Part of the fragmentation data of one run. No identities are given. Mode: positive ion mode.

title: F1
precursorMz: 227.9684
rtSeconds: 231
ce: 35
mz: [54.9685,145.1517,184.8618,190.7746,75.0169,187.1499,105.0576]
intensity: [100,95,95,94,93,89,85]

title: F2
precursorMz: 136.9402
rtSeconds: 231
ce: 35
mz: [119.0356,81.0702,125.0271,95.0859]
intensity: [100,40,39,34]

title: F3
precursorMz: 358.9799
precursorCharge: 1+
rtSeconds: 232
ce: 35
mz: [116.0536,358.9818,88.0220,59.9907,229.9740,75.9855]
intensity: [100,51,51,16,16,8]

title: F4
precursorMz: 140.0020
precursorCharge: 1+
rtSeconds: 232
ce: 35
mz: [51.0585,69.9153,65.9801,69.0339]
intensity: [100,100,96,96]

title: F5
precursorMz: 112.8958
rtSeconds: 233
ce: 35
mz: [112.8961,95.6805]
intensity: [100,31]

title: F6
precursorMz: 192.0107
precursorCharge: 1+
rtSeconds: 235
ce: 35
mz: [91.0545,171.1068,172.8090,61.9160,134.0433,58.0620,166.1546,142.0469]
intensity: [100,89,88,87,81,80,80,78]

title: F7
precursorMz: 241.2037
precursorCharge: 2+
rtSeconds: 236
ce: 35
mz: [58.0655,342.2653,173.5356,241.2042,123.1175,98.9758,81.0702,140.1440,469.7236,315.8548,189.4450,149.5499,52.0903,260.7692]
intensity: [100,40,30,24,22,16,14,12,10,10,10,9,8,8]

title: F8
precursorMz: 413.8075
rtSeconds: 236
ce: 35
mz: [112.8962,114.8936,316.9690,227.9696,57.0340,383.2614,340.7644,151.8500]
intensity: [100,62,10,10,10,10,9,9]

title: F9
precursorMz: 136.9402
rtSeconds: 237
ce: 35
mz: [119.0355,81.0702,65.9162,90.9802,59.9156]
intensity: [100,98,56,52,50]

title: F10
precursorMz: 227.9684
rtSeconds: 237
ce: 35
mz: [227.9695,58.0606,60.0245]
intensity: [100,94,94]

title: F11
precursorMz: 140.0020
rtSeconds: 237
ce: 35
mz: [110.0604,57.6480,112.6762]
intensity: [100,87,80]

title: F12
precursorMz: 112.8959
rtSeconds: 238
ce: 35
mz: [112.8960,66.9233,56.8941]
intensity: [100,34,34]

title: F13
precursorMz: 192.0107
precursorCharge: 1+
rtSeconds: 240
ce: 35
mz: [91.0546,151.0760,77.9105,143.8177]
intensity: [100,70,68,67]

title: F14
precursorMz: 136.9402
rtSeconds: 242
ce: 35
mz: [119.0356,81.0702,68.0482]
intensity: [100,70,48]

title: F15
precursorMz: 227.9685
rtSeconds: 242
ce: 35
mz: [105.1216,113.9099,80.0467,121.8839,76.0516,83.9802]
intensity: [100,92,88,86,81,81]

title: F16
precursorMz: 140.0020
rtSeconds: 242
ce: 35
mz: [121.0400,93.0450,66.0342,122.0512,56.8927]
intensity: [100,83,31,26,26]

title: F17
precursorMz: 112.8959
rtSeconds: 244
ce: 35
mz: [112.8961,62.3959,52.8114,90.4458,81.5249,56.8304,83.4554,66.2135]
intensity: [100,35,34,30,30,29,27,27]

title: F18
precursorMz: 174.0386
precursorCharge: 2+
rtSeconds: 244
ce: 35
mz: [100.0762,174.0395,192.5283,238.5548,74.2134,72.0446,102.5855,128.3943,165.4478,123.6306,141.0598,108.6125,319.4693,197.1081]
intensity: [100,30,21,19,19,18,18,18,18,18,18,17,17,17]

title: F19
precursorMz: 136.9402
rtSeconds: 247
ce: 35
mz: [119.0355,81.0702,94.0405]
intensity: [100,46,42]

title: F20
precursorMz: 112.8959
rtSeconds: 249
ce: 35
mz: [112.8961,70.0653,55.0787]
intensity: [100,38,31]

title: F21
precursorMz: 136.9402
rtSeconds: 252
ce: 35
mz: [119.0356,81.0703,94.0405,66.0287,52.9337,52.8933]
intensity: [100,76,41,38,37,33]

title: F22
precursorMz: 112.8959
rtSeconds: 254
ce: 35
mz: [112.8962,108.0229]
intensity: [100,42]

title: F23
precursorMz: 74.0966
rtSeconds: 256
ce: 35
mz: [74.0969,58.2992,56.4208,63.5968,72.4460,69.8986]
intensity: [100,6,5,5,5,5]

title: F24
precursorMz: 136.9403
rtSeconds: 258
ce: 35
mz: [119.0356,81.0700,91.0156]
intensity: [100,35,33]

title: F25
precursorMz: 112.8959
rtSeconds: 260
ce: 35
mz: [112.8962,52.9251,55.9472,69.8953]
intensity: [100,28,25,23]

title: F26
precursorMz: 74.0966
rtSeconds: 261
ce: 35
mz: [74.0968,52.7658,54.1083,50.7788,63.4308,52.2769,51.2082,68.7389,57.2426,68.0067]
intensity: [100,7,7,7,6,6,6,6,6,6]

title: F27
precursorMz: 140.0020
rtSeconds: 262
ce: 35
mz: [93.0451,121.0402,95.9945,69.0338]
intensity: [100,64,51,41]

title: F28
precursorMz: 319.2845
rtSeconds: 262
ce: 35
mz: [112.8962,303.0614,140.1514,97.0882,53.9893]
intensity: [100,16,16,14,14]

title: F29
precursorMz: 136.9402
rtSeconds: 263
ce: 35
mz: [119.0356,81.0703,53.9682,102.9548]
intensity: [100,89,60,54]

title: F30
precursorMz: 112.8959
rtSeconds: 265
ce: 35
mz: [112.8961,67.8987,77.0311,65.0351]
intensity: [100,36,34,32]

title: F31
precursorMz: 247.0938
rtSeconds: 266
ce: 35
mz: [136.0624,112.8964,247.0945,114.8934,81.9418]
intensity: [100,14,14,8,2]

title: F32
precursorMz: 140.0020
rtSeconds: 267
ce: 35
mz: [69.0338,71.1813,102.1927,92.5922,66.8438,85.3285,60.8693,103.3022,121.0398,78.7340]
intensity: [100,68,67,64,62,61,61,60,58,58]

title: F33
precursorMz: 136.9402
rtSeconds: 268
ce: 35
mz: [119.0355,94.0403,67.0293,92.0247,124.9442]
intensity: [100,38,37,36,30]

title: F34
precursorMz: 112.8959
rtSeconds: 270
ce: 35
mz: [112.8961,95.0243,94.1053,81.9266,65.0709,54.9005]
intensity: [100,55,38,34,33,32]

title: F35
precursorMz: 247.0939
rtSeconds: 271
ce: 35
mz: [136.0624,247.0946,112.8964,114.8934,124.9367]
intensity: [100,14,13,8,2]

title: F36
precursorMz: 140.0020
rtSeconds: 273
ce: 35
mz: [69.0339,132.3709,65.5448,117.3375,101.4199,127.3622,78.4587,86.7365,98.5610,53.1462]
intensity: [100,74,70,65,63,62,62,60,59,53]

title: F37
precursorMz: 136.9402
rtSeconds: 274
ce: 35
mz: [119.0358,81.0701,131.0988,104.9911,127.1091,132.9327,132.9480]
intensity: [100,37,35,31,30,30,28]

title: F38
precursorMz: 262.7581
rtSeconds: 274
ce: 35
mz: [112.8963,114.8935,59.0494,125.9284,72.0891,182.9050,107.8925,98.9312,51.0682]
intensity: [100,40,19,7,6,6,6,6,5]

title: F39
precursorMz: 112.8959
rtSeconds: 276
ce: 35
mz: [112.8960,60.0291,109.9445]
intensity: [100,41,35]

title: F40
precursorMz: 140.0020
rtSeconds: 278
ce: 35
mz: [60.7493,116.5110,91.8898,73.4735,83.8112,133.3730,56.1267,93.7849]
intensity: [100,99,97,94,94,89,89,84]

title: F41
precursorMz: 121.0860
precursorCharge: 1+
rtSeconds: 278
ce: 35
mz: [80.0499,121.0848,64.4326,86.7577,119.3922,74.5664,55.5444,106.5050,59.7398,111.2373,65.6118]
intensity: [100,72,71,66,60,58,57,55,54,51,50]

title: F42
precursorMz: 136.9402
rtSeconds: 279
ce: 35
mz: [119.0357,81.0701,98.0578,108.0612,110.9632,93.1317,89.9668,112.9268]
intensity: [100,45,45,44,43,43,42,42]

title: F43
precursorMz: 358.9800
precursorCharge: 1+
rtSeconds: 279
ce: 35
mz: [116.0534,358.9816,88.0220,229.9735,59.9905,112.8959,286.7528,339.0104,83.0861,299.8568,193.1168,65.0699,63.9023]
intensity: [100,61,46,20,16,11,9,8,8,7,7,7,7]

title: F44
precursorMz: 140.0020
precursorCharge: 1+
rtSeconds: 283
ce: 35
mz: [69.0338,50.9261,69.1028,102.0553,121.0823,107.1065]
intensity: [100,74,73,71,71,62]

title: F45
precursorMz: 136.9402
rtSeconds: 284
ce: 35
mz: [119.0356,81.0704,95.0860,58.8901,98.0421,78.9730]
intensity: [100,49,33,31,30,27]

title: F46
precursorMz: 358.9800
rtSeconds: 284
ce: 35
mz: [116.0534,358.9810,88.0220,112.8961,59.9904,140.9612,308.9846,304.3195,72.8752,119.9446,237.1692,95.9583,153.1948,95.9034]
intensity: [100,58,54,17,9,8,8,7,7,7,7,6,6,6]

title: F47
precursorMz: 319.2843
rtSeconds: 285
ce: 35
mz: [112.8963,59.0494,59.0568,314.7371,100.0607,216.9586,98.9192,230.9457,59.9762,313.2110,139.8723,128.8509,97.9114]
intensity: [100,37,17,16,16,16,15,15,14,14,14,13,13]

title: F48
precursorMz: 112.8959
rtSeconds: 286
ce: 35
mz: [112.8960,77.0651]
intensity: [100,35]

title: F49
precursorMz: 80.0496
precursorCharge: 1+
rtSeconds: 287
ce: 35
mz: [80.0500,53.0390]
intensity: [100,11]

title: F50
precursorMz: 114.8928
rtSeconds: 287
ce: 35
mz: [79.0547,69.0703,96.0811,55.0545,114.8936]
intensity: [100,87,49,32,19]

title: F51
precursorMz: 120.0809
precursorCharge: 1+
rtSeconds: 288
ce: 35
mz: [120.0811,103.0547,73.4318,86.8580,58.2472,82.1280,117.8193,63.2004,52.2354]
intensity: [100,62,28,27,27,26,25,25,23]

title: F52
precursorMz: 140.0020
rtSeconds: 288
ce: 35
mz: [69.0338,125.9217,93.0030,127.0005,53.9883,96.9318]
intensity: [100,75,58,55,54,53]

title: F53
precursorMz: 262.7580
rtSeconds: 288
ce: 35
mz: [112.8963,114.8937,59.0494,51.0176,70.9464,57.9921]
intensity: [100,46,25,7,7,6]

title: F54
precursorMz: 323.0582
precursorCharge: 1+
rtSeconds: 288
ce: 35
mz: [112.8962,323.0592,114.8935,89.0601,63.0799,259.3147,261.0364,96.8770]
intensity: [100,99,95,57,33,32,31,29]

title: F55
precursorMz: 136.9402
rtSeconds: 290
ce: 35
mz: [119.0356,88.8890,80.0963,58.9361,53.9998]
intensity: [100,29,26,25,23]

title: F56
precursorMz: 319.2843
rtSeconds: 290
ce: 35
mz: [112.8964,307.2755,300.9296,114.9904,59.0494,98.9992,52.9246]
intensity: [100,21,19,18,18,17,14]

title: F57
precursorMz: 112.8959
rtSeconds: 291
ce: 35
mz: [112.8962,78.9133,52.9323,61.9281]
intensity: [100,54,42,42]

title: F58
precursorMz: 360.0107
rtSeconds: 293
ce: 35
mz: [360.0120,116.0534,163.0760,112.8961,150.0012,149.9934,148.1590,149.9784,150.0163,170.9412,275.1808,147.8323,251.2310,97.1113]
intensity: [100,98,90,77,75,73,65,65,61,61,57,57,55,54]

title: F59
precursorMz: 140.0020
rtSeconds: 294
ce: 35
mz: [69.0337,106.8462,96.8939,85.9888]
intensity: [100,76,71,67]

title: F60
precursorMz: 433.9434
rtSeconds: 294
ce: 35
mz: [360.0121,59.0607,112.8963,251.9004,95.1146,345.3314,189.9679,87.9022,219.7926,89.9719,183.0481,231.8860,223.9441]
intensity: [100,99,35,18,17,17,16,16,15,15,15,14,14]

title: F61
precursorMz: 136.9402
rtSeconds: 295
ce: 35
mz: [119.0358,95.0857,82.0405,98.1010]
intensity: [100,30,24,23]

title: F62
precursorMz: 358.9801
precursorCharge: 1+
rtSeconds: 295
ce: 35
mz: [116.0535,358.9817,88.0221,229.9738,59.9907,326.1858,67.0809,77.9579,201.1222,345.0457,352.0117,116.9450,134.9332,64.8918]
intensity: [100,59,47,17,15,8,8,7,7,7,7,7,6,6]

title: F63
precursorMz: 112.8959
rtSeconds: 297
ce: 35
mz: [112.8960,95.0246,74.9367,55.0454]
intensity: [100,41,34,32]

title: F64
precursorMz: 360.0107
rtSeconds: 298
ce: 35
mz: [360.0124,116.0534,51.9844,129.1286]
intensity: [100,59,36,33]

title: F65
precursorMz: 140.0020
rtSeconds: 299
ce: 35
mz: [69.0337,118.0870,104.0780,52.9184]
intensity: [100,75,68,62]

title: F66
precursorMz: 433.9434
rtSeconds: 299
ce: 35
mz: [360.0129,59.0606,112.8963,357.2291,113.9758,209.8312,162.9875,77.9167,83.1073]
intensity: [100,85,36,23,21,21,21,20,19]

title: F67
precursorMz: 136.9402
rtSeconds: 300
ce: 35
mz: [119.0356,81.0703,94.0403,121.1578]
intensity: [100,49,30,21]

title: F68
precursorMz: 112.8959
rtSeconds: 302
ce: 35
mz: [112.8963,51.3139,61.2533,59.5104,62.6672,74.6037]
intensity: [100,48,42,41,40,39]

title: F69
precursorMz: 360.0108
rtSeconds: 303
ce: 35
mz: [116.0536,68.9573,163.0763,81.1067,102.1091,66.8942,161.9164,315.1906,293.8506,99.9364]
intensity: [100,62,61,58,56,55,51,50,48,47]

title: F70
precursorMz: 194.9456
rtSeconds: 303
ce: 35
mz: [71.9521,135.0447,59.0494,139.0149,121.8337,131.1163]
intensity: [100,93,67,55,53,49]

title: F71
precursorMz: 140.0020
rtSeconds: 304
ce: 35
mz: [69.0338,83.5845,104.0084,88.2322]
intensity: [100,84,82,80]

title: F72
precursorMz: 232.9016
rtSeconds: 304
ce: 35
mz: [57.0339,59.0496,66.3880,54.8044]
intensity: [100,32,6,6]

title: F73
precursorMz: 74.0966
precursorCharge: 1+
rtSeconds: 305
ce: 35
mz: [74.0969,52.0776]
intensity: [100,11]

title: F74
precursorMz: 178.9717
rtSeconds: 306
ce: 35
mz: [51.1224,93.3622,131.9608,60.4046,122.2829,77.1033,165.0167,68.5164,57.2030]
intensity: [100,100,100,99,90,88,84,84,82]

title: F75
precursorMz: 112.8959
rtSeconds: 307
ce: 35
mz: [112.8961,95.0244,52.8960]
intensity: [100,60,39]

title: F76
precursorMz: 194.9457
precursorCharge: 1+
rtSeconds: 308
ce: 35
mz: [135.0445,71.9522,107.0496,58.0653,136.0473,94.9301,79.0869,57.9245]
intensity: [100,75,67,43,43,42,37,34]

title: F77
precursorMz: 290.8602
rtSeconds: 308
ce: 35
mz: [57.0338,75.0444,216.9290,115.0758,112.8961,59.0494,230.8881,125.0492,53.0612,89.0049,95.0840,117.0939]
intensity: [100,87,61,51,50,49,44,44,42,41,40,39]

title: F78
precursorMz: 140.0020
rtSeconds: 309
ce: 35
mz: [69.0338,128.1691,85.0811,60.9148,107.8862]
intensity: [100,88,75,73,70]

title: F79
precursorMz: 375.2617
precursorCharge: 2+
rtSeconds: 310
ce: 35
mz: [83.0496,591.4239,173.5463,116.1074,617.1923,592.4258,112.8963,339.1984,647.3394,69.9736,112.6844,72.0811,74.0419,405.7616]
intensity: [100,41,26,17,11,11,11,10,9,9,9,9,8,8]

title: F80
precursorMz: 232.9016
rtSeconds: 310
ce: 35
mz: [57.0339,59.0495,54.9015,53.1384,88.4536,147.3005,52.8130]
intensity: [100,38,7,7,6,6,6]

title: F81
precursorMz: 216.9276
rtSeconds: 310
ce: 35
mz: [149.9823,149.9992,149.9745,150.0073,74.9915,149.9583,76.8850,211.1726]
intensity: [100,91,89,76,72,71,63,62]

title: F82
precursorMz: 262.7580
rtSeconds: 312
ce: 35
mz: [112.8963,114.8936,59.0494,80.0685,111.0907,109.0140,189.1066,60.9396,237.7484]
intensity: [100,56,28,8,8,7,7,7,7]

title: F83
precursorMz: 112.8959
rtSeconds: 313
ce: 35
mz: [112.8960,95.0243,66.9377,55.9996]
intensity: [100,36,28,26]

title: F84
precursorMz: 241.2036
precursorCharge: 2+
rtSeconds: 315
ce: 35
mz: [58.0655,342.2655,98.9758,81.0704,123.1175,241.2046,116.9863,343.2692,177.0077,84.0811,140.1441,173.5475,140.0017,124.1203]
intensity: [100,34,31,20,19,18,10,8,8,7,5,5,4,3]

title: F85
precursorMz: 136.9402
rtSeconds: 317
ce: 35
mz: [119.0356,81.0703,116.0402,87.8876,132.0518]
intensity: [100,62,27,26,26]

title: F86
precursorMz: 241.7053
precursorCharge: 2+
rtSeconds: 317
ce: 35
mz: [58.0655,98.9759,342.2658,81.0703,123.1174,116.9863,241.7064,343.2688,140.1440,142.1596,84.0812,140.0023,85.0765,186.2221]
intensity: [100,42,29,23,20,17,10,9,8,7,7,7,6,6]

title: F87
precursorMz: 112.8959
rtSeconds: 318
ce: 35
mz: [112.8960,95.0243,61.9872,70.9975]
intensity: [100,36,31,29]

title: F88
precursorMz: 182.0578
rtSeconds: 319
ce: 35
mz: [98.9758,117.9905,149.9671,149.9923,114.9628,149.9745,72.9528,51.9190]
intensity: [100,64,54,50,44,44,42,41]

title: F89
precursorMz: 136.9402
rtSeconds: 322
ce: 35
mz: [119.0355,81.0702,94.0404,120.9887,127.1068]
intensity: [100,40,37,33,27]

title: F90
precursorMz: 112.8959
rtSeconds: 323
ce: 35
mz: [112.8960,61.0027]
intensity: [100,30]

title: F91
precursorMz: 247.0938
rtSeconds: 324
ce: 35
mz: [136.0623,112.8963,114.8933,247.0945,149.9381,123.9517]
intensity: [100,37,20,12,5,5]

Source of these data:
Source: Vibrio cholerae
Acquired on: Thermo Fusion Orbitrap
Study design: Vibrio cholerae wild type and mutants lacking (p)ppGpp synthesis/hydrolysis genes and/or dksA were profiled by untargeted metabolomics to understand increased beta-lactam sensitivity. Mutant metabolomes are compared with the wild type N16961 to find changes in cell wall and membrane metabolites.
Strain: N16961 background
Method: hilic pos
Material: bacterial cells
This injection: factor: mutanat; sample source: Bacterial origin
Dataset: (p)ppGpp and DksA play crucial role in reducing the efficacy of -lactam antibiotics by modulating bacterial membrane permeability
